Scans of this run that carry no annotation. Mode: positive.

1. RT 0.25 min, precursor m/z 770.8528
80.9482 4
90.9767 89
106.9508 4
107.9667 14
119.9609 3
120.9876 13
148.9257 7
158.9643 72
164.9212 7
170.9698 37
186.9442 3
195.0700 3
226.9516 100
250.2839 4
300.1916 4
304.1139 3
309.3667 3
325.9105 4
362.9278 13
430.9109 5
599.5265 4

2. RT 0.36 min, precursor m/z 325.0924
56.9653 5
56.9679 1
89.0595 1
100.9911 2
110.9753 2
119.0017 10
124.8381 1
128.9859 7
137.0123 3
145.0178 4
146.9966 8
155.0680 2
163.0059 1
163.0280 41
164.0308 1
173.0787 29
175.0025 1
181.0380 8
191.0079 1
205.0173 1
207.0539 7
213.0955 1
217.0387 28
217.1049 41
227.1257 2
231.0850 7
235.0342 6
237.0099 2
243.1053 1
255.0218 1
263.0647 5
281.0004 6
299.0107 6
307.0840 10
325.0960 100

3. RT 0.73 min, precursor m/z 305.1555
133.0173 4
259.1154 15
274.1254 6
293.1588 4
305.1569 100

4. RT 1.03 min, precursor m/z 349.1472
145.1562 3
259.1152 12
275.1096 12
295.2952 3
349.1472 100

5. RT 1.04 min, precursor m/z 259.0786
187.0578 100
188.0610 3
236.9878 6
254.9981 4
259.0790 79

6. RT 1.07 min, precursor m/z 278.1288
259.1154 100
260.1187 20
278.1293 13

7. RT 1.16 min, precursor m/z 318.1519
66.0791 3
174.7882 4
261.1310 100
262.1347 5
318.1530 52

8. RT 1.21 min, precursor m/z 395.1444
57.0836 5
287.1473 13
305.1571 100
395.1425 48

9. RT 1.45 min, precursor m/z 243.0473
171.0265 100
174.9082 5
215.0288 5
243.0482 52

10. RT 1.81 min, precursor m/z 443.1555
63.9141 3
349.1837 100
379.1940 15
443.1564 15

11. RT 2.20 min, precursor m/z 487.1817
349.1841 4
393.2100 100
394.2140 9
423.2202 13
487.1844 13

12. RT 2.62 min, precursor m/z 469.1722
89.0599 3
116.9633 3
134.9742 2
160.9895 2
176.9841 1
179.0003 13
203.0002 2
205.0159 21
206.0193 1
219.0306 1
222.0188 7
223.0270 1
231.0312 2
233.0476 1
248.0338 6
249.0421 30
250.0448 1
263.0576 2
275.0574 5
292.0603 4
293.0681 14
307.0830 3
319.0833 2
336.0883 1
337.0944 18
338.0980 2
380.1138 4
381.1207 17
382.1246 1
395.1401 1
425.1469 19
426.1491 3
469.1736 100

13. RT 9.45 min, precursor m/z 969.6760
57.0704 5
67.0395 4
89.0603 5
91.9306 6
102.9751 5
160.9448 5
171.1382 60
199.1695 7
227.2009 100
228.2035 12
255.2319 11
283.2636 50
285.2038 6
326.0533 5
663.4436 7
695.7643 6
780.9373 6
910.2598 6
913.0529 7

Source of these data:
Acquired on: Q Exactive
Sample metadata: run type: blank; method: C18 RP-UHPLC Q Exactive positive
Project: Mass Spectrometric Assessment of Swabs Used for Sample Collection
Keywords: Swab, metabolomics, GNPS, feces
